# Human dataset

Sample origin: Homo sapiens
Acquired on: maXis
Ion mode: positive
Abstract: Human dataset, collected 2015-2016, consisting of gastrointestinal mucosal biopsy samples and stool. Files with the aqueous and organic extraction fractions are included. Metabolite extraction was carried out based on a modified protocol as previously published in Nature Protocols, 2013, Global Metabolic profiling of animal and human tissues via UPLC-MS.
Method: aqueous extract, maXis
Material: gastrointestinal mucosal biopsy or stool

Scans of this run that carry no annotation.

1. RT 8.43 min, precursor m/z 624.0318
477.989 56
540.005 108
622.029 999

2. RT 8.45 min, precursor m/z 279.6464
104.107 490
112.991 296
118.922 285
125.000 521
136.930 752
154.941 297
162.946 651
180.957 430
184.073 999
210.966 482

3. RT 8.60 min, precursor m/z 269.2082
118.921 282
136.930 999
154.940 558
158.930 148
172.948 196
174.944 248
181.030 137
184.085 109
192.959 224
210.967 196

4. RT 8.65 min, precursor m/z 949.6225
104.106 84
184.073 177
478.326 45
496.339 999
497.342 260

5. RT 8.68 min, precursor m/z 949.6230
104.106 93
184.073 195
478.329 47
496.339 999
497.343 275
498.345 42

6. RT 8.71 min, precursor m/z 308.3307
104.107 786
112.992 579
136.931 647
162.946 352
180.956 355
184.073 999
240.099 371
258.042 385
271.004 385
295.194 410

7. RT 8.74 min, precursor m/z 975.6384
104.106 134
184.073 254
478.328 77
496.339 999
497.342 288
498.345 45

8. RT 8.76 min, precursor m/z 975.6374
104.106 138
184.073 291
339.286 87
478.329 60
496.338 999
497.341 316
498.345 59
518.318 56
522.351 51

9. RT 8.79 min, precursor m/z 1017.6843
104.107 152
184.072 999
459.246 94
496.339 650
497.339 288
518.319 310
522.352 562
523.356 172
546.352 92
1017.685 151

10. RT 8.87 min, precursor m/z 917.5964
216.062 116
266.281 100
308.294 101
339.288 974
340.291 280
438.296 656
439.300 154
462.296 282
480.307 999
481.310 188

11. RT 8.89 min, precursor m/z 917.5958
266.283 115
284.296 95
339.288 999
340.292 201
438.296 472
439.301 145
462.297 226
480.306 555
481.311 163
544.331 92

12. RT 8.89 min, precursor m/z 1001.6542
104.106 90
184.073 194
504.343 58
522.355 999
523.357 290
524.360 59

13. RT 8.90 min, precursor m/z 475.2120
136.067 187
136.932 159
146.004 172
173.023 168
192.954 187
337.270 202
339.293 999
433.227 159
434.240 163
475.215 283

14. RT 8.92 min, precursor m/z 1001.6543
104.106 123
184.073 178
504.342 49
522.355 999
523.357 311
524.358 54

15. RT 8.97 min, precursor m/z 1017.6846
104.106 407
184.072 465
485.255 95
496.338 709
497.342 117
518.320 115
522.353 999
523.357 274
544.334 202
1017.682 138

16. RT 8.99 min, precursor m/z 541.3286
104.106 309
146.982 208
184.072 83
339.286 213
485.261 999
486.263 101
504.339 53

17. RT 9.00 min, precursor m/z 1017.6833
104.106 459
184.073 534
485.263 275
496.337 917
497.342 268
522.352 999
523.357 433
524.359 220
544.337 291
1017.677 332

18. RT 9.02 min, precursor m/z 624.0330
477.987 55
540.004 126
622.029 999

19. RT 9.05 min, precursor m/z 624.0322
477.988 49
540.004 114
558.015 41
622.029 999

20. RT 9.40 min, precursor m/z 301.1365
118.918 226
121.011 224
136.929 999
136.952 244
137.006 425
154.940 550
171.010 262
184.073 405
192.955 489
210.965 301

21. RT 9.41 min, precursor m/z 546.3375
104.104 312
146.978 230
184.068 82
341.294 242
342.298 50
487.265 999
488.269 250
489.270 61
546.335 144

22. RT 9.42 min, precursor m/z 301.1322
112.986 245
118.917 330
121.011 185
136.927 999
154.936 367
180.955 183
184.070 485
192.950 454
210.961 205
228.972 290

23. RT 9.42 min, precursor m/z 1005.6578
104.103 144
184.068 169
341.296 80
482.309 68
506.340 68
524.356 999
525.358 254
526.360 61

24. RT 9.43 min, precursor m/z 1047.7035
104.104 164
184.068 268
506.343 62
524.355 999
525.357 299
526.364 72
546.335 75
1047.703 92

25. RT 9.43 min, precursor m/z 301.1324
112.987 257
118.918 242
121.010 238
136.926 999
154.936 529
172.946 241
180.953 328
184.066 369
192.952 299
210.964 241

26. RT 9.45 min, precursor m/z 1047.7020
104.104 175
184.067 213
506.344 61
524.354 999
525.357 260
526.360 80
546.337 66
622.008 44
1047.697 100

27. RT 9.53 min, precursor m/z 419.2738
112.049 49
113.055 45
128.990 49
142.062 53
155.008 154
160.990 45
199.107 61
225.938 45
333.165 68
419.276 999

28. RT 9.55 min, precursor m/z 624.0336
477.987 53
540.006 121
622.029 999

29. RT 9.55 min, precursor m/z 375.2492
129.012 85
129.937 81
136.919 85
159.121 81
165.040 97
184.068 81
204.966 91
228.981 82
259.004 84
375.248 999

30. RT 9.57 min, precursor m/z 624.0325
477.988 47
540.005 103
622.029 999

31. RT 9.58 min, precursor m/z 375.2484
118.927 105
150.025 113
181.022 94
234.866 105
265.108 106
271.981 94
299.021 106
318.196 103
353.180 100
375.250 999

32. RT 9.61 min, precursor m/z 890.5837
120.083 105
294.312 151
312.324 324
324.134 107
341.297 125
448.315 220
449.320 136
466.328 999
467.330 244
469.224 118

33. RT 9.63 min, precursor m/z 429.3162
113.004 95
130.017 59
136.065 55
169.026 85
257.091 59
264.211 58
314.278 117
339.216 76
427.336 66
429.318 999

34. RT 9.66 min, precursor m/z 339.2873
128.987 999
134.989 976
145.059 760
177.057 738
200.030 749
230.062 783
280.182 806
296.168 715
297.185 738
321.210 829

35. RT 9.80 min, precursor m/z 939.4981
129.101 281
320.338 167
339.292 265
475.206 453
475.268 206
476.208 166
489.226 539
601.217 166
639.164 195
939.496 999

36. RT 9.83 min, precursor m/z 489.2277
150.946 999
154.939 190
168.958 210
206.972 187
224.979 163
320.328 172
321.208 181
475.294 176
476.216 167
487.361 167

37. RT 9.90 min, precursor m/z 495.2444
156.964 244
184.075 553
247.081 139
292.971 137
320.324 224
339.215 143
463.217 508
463.283 135
464.220 275
495.241 999

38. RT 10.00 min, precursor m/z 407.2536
94.992 90
112.051 87
113.000 857
123.107 87
135.113 86
169.026 999
215.056 107
249.869 101
256.928 95
325.268 108

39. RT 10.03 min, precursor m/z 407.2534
113.000 824
161.133 117
169.025 999
178.974 103
181.009 108
184.959 120
239.094 110
332.229 115
357.143 108
405.162 103

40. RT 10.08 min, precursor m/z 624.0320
475.990 41
477.988 61
540.005 133
558.014 46
622.028 999

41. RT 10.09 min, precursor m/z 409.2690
112.999 691
142.084 92
153.025 92
164.992 89
169.026 999
170.026 125
188.010 87
205.986 96
299.193 85
335.162 131

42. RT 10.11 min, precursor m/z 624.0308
540.005 112
622.029 999

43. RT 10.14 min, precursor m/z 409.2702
113.000 492
135.088 110
150.947 98
169.025 999
170.030 165
181.030 110
306.373 104
314.205 107
335.170 103
345.208 137

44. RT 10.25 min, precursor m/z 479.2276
167.035 79
169.024 95
240.914 68
327.208 66
359.157 63
360.177 80
378.899 63
411.279 66
432.016 69
479.226 999

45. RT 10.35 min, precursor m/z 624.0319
477.986 51
540.005 120
622.029 999

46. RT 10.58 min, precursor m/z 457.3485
112.999 166
146.889 62
163.016 79
169.026 207
171.028 97
342.308 224
343.310 78
344.310 76
437.275 62
457.349 999

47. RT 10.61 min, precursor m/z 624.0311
477.987 50
540.004 113
558.015 41
622.029 999

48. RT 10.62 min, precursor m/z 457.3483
112.999 350
115.005 90
169.027 413
171.031 129
341.305 133
342.308 303
343.217 90
343.309 175
357.804 94
457.349 999

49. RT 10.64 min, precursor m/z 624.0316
477.988 54
540.005 127
558.015 50
622.029 999

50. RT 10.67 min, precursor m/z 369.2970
113.965 127
116.971 123
135.079 129
141.982 120
170.993 135
199.000 188
237.104 120
277.927 125
298.986 135
369.296 999

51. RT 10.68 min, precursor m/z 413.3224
141.069 109
206.972 117
226.928 159
235.061 110
237.141 107
250.187 121
312.267 155
353.209 169
376.326 110
413.320 999

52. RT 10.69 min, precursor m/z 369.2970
141.970 156
154.022 123
168.999 128
172.069 121
173.012 114
174.994 119
189.126 110
193.196 109
327.199 135
369.295 999

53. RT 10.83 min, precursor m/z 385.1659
140.983 694
152.994 465
156.997 580
167.000 803
169.013 574
170.994 713
174.986 446
189.005 999
203.005 487
205.014 721

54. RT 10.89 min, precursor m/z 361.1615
152.991 507
153.017 497
154.996 737
164.995 654
166.997 591
177.019 574
178.995 628
181.013 523
185.006 999
211.021 654

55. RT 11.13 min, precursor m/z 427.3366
113.002 206
161.100 117
187.041 165
191.020 99
201.000 99
269.041 107
313.273 333
326.299 118
375.994 99
427.335 999

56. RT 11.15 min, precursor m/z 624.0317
393.968 44
477.988 57
540.004 143
558.014 42
622.029 999

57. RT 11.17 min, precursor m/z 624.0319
477.988 63
540.004 140
558.016 43
622.029 999

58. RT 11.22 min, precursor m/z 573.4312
228.939 87
246.931 70
269.090 71
289.129 70
320.177 69
330.745 79
337.207 70
339.251 76
532.253 74
573.431 999

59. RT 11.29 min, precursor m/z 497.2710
156.962 541
228.918 219
244.926 184
256.926 207
280.930 186
441.220 180
442.219 219
465.235 395
495.244 564
497.274 999

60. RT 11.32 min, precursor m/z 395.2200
158.995 635
170.994 457
173.009 617
174.990 855
176.987 417
184.985 599
189.004 999
198.998 371
199.025 476
331.177 449

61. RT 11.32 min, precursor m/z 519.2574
133.979 82
137.096 77
184.074 165
331.002 74
390.281 91
395.120 111
413.125 136
413.163 77
517.374 78
519.260 999

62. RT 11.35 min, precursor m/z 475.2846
251.047 999
252.048 177
307.106 913
308.109 222
341.306 296
363.171 763
363.221 204
364.171 162
473.261 257
475.281 335

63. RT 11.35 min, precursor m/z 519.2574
176.980 143
184.071 272
185.076 131
229.146 118
251.046 168
266.952 120
286.169 121
491.348 121
517.387 168
519.259 999

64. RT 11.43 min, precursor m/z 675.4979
129.100 46
170.083 48
232.962 42
310.208 45
321.237 68
331.226 52
525.893 43
566.403 52
624.271 56
675.500 999

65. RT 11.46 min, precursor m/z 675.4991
107.093 75
115.046 69
184.072 137
219.999 74
238.063 85
332.253 69
336.174 139
369.872 75
381.298 72
675.500 999

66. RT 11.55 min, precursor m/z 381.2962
130.999 403
142.998 449
170.996 492
172.990 385
174.988 484
185.010 999
187.004 422
189.006 771
191.001 472
203.020 484

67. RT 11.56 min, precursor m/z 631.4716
149.133 59
149.847 64
238.063 53
331.103 72
346.099 54
354.193 55
471.022 66
513.374 50
629.454 62
631.472 999

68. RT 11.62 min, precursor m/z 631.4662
183.016 110
222.101 88
235.061 92
243.129 87
308.150 91
331.207 95
372.227 120
421.022 110
629.388 92
631.471 999

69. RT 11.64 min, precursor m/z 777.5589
138.050 89
184.072 283
185.075 157
213.079 92
218.035 88
277.129 86
333.989 84
451.116 84
495.236 118
777.558 999

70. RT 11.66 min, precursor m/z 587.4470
184.070 79
227.116 77
293.208 63
299.136 867
300.142 305
329.958 77
361.226 82
475.995 87
558.011 119
587.446 999

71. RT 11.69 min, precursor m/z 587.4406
117.083 45
184.069 39
269.144 41
271.143 55
299.135 360
300.137 244
307.271 39
501.667 42
558.006 106
587.440 999

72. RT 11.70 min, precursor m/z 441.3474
94.991 86
112.999 86
162.915 107
169.026 102
184.981 165
199.028 84
229.954 82
291.113 82
312.920 82
441.348 999

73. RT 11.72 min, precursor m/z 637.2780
147.110 123
337.009 335
393.069 422
394.072 123
469.104 99
525.159 423
526.157 115
581.219 999
582.224 290
637.277 352

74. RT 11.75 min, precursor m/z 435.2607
112.994 660
125.089 152
169.016 999
170.989 156
184.997 197
186.007 189
190.000 185
313.160 150
331.151 283
390.838 150

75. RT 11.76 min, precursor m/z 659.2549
168.057 32
188.981 31
301.123 42
309.239 33
332.250 32
354.206 32
391.171 32
583.228 33
639.273 68
659.254 999

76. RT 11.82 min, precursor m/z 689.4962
111.039 55
144.068 48
178.162 45
184.069 113
405.325 46
412.266 49
465.806 56
587.574 45
623.195 42
689.499 999

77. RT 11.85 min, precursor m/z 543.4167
184.073 110
209.045 88
252.874 91
259.200 101
270.963 94
275.943 80
278.926 69
305.775 100
321.232 131
543.417 999

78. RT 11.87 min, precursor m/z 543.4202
131.964 52
191.009 59
253.110 49
260.182 54
278.298 53
349.182 53
420.860 58
431.310 63
434.233 54
543.422 999

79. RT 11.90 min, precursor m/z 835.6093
138.061 74
184.072 133
248.147 82
284.001 70
302.174 75
405.919 69
464.265 75
587.631 72
594.334 80
835.608 999

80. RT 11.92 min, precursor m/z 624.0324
477.989 50
540.005 116
622.029 999

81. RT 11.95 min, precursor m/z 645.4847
195.915 88
335.113 87
339.179 79
362.873 95
389.058 84
432.046 79
447.218 88
543.183 77
568.611 82
645.485 999

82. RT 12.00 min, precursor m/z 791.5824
184.074 452
185.077 114
277.924 51
288.970 55
293.199 52
364.392 63
399.262 53
605.559 55
788.614 60
791.581 999

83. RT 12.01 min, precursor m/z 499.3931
65.942 90
134.984 86
268.947 87
270.939 85
285.292 111
289.165 80
353.187 77
357.083 77
465.243 120
499.395 999

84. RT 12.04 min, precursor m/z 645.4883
143.114 46
181.017 48
184.016 46
221.079 44
329.185 70
340.196 45
363.910 46
500.303 46
545.617 45
645.489 999

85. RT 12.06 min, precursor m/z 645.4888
162.068 50
264.267 56
269.192 52
291.815 51
292.298 53
357.199 53
363.440 56
419.311 51
486.944 57
645.487 999

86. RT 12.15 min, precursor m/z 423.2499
158.995 888
170.995 706
173.010 858
174.989 999
184.984 618
185.008 424
189.005 704
199.024 660
213.042 466
341.196 602

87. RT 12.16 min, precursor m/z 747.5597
109.103 56
184.073 474
339.290 50
561.499 48
603.527 49
604.535 122
605.550 559
606.551 201
607.552 73
747.554 999

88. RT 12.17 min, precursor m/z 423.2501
158.994 950
170.994 601
173.010 999
174.990 993
176.983 744
184.985 738
185.009 950
189.005 924
198.999 479
341.195 494

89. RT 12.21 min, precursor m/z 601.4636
127.116 81
194.996 56
229.926 69
233.217 55
285.775 59
301.142 61
380.797 58
404.762 77
565.481 62
601.461 999

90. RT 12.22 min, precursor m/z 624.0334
477.988 41
540.005 116
558.016 51
622.029 999

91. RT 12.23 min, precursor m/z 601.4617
146.073 84
189.006 99
250.184 87
301.152 83
410.316 87
418.986 131
489.390 88
490.059 115
599.272 90
601.462 999

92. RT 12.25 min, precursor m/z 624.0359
477.992 49
540.009 113
622.034 999

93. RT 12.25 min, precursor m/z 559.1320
140.997 154
159.032 146
172.996 146
177.010 156
225.046 279
249.937 144
299.074 152
556.512 141
557.443 999
559.133 598

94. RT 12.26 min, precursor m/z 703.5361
137.134 47
184.073 197
265.278 57
276.916 53
313.271 72
338.195 66
339.345 53
395.227 45
493.183 49
703.538 999

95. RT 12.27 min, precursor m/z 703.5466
163.142 43
184.076 153
188.025 45
313.278 56
321.242 50
337.204 71
338.190 69
339.321 55
563.554 48
703.547 999

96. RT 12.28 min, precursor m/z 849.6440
158.994 79
185.085 92
258.265 82
293.213 80
301.004 96
332.110 94
478.365 84
494.264 91
504.356 127
849.642 999

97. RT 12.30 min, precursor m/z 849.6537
136.062 67
184.078 140
208.093 91
245.222 65
458.151 64
506.538 85
577.539 77
646.895 63
670.252 63
849.654 999

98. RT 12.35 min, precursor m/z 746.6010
184.082 929
265.265 131
266.270 113
309.313 99
341.316 96
603.559 141
604.558 164
605.576 999
606.580 740
607.587 156

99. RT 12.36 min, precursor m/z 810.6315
146.990 115
184.081 999
469.297 61
604.560 61
626.542 87
749.534 70
806.638 129
807.639 130
808.619 143
810.635 90

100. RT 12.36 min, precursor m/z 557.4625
172.999 84
184.083 83
251.297 77
265.182 85
274.030 84
300.070 79
425.225 80
453.187 80
516.366 80
557.462 999

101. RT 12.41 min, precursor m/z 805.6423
146.988 134
147.007 46
184.082 238
213.079 37
412.941 35
589.618 49
613.221 35
625.549 57
749.547 43
805.646 999

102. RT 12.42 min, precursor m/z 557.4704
153.139 62
163.025 78
179.011 63
187.013 62
255.130 75
354.209 65
359.311 62
424.738 65
515.243 68
557.468 999

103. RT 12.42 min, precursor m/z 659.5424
121.074 76
123.053 75
136.069 64
277.181 68
281.063 66
318.236 67
338.239 67
520.549 104
589.937 63
659.542 999

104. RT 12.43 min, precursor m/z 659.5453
126.064 70
163.016 74
237.128 69
264.288 171
279.015 79
291.158 79
328.088 70
511.489 75
545.144 73
659.542 999

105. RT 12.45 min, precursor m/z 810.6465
146.991 116
184.084 999
185.087 89
603.571 84
625.559 83
749.551 87
806.655 77
807.660 97
808.628 124
810.646 86

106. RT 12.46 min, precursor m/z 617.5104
331.974 271
373.989 252
393.988 320
456.011 392
476.017 276
478.015 791
540.038 999
558.047 289
615.520 490
617.512 601

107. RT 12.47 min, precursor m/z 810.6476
146.991 211
184.085 999
185.086 99
603.566 91
625.547 136
626.550 88
749.549 116
806.646 100
807.647 80
808.638 135

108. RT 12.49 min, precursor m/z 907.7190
136.070 111
169.031 128
184.085 103
204.096 174
284.831 113
293.175 93
305.014 111
305.994 661
307.002 245
907.717 999

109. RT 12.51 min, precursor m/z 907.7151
104.110 65
184.082 64
246.918 74
264.281 76
284.010 80
288.015 74
304.008 91
305.995 327
357.972 80
907.711 999

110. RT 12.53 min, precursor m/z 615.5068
281.260 186
283.145 180
329.251 145
337.252 140
339.269 261
339.310 162
497.030 151
572.751 142
574.007 147
615.504 999

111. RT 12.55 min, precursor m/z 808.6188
120.867 55
146.988 313
184.082 999
603.552 79
604.558 78
625.539 187
749.538 228
805.639 165
806.635 101
808.619 197

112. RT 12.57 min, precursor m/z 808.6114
146.988 165
184.080 999
603.550 54
625.537 119
626.539 72
747.246 60
749.535 115
805.633 83
806.633 107
808.609 145

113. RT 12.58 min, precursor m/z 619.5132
331.964 90
393.985 160
413.991 210
415.988 130
456.005 151
476.012 249
478.006 377
540.026 999
541.030 92
558.038 369

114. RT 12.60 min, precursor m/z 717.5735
184.079 673
264.276 833
265.276 322
282.289 126
339.300 164
518.509 223
519.521 171
536.519 180
698.557 121
717.566 999

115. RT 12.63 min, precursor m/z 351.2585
100.990 94
125.001 259
129.977 116
148.088 115
161.100 91
172.092 97
183.776 110
184.076 999
189.036 94
264.273 522

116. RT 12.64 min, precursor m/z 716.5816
184.078 125
252.273 215
264.274 999
265.277 234
282.285 154
506.504 88
518.503 246
536.515 197
537.520 77
698.572 75

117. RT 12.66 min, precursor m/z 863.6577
128.069 89
184.078 87
204.091 111
248.060 87
264.272 111
265.276 113
266.006 84
344.069 97
350.139 84
863.661 999

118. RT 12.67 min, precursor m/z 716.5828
184.077 78
252.274 209
264.275 999
265.277 246
282.286 166
506.501 87
518.504 227
519.506 128
536.515 203
537.519 68
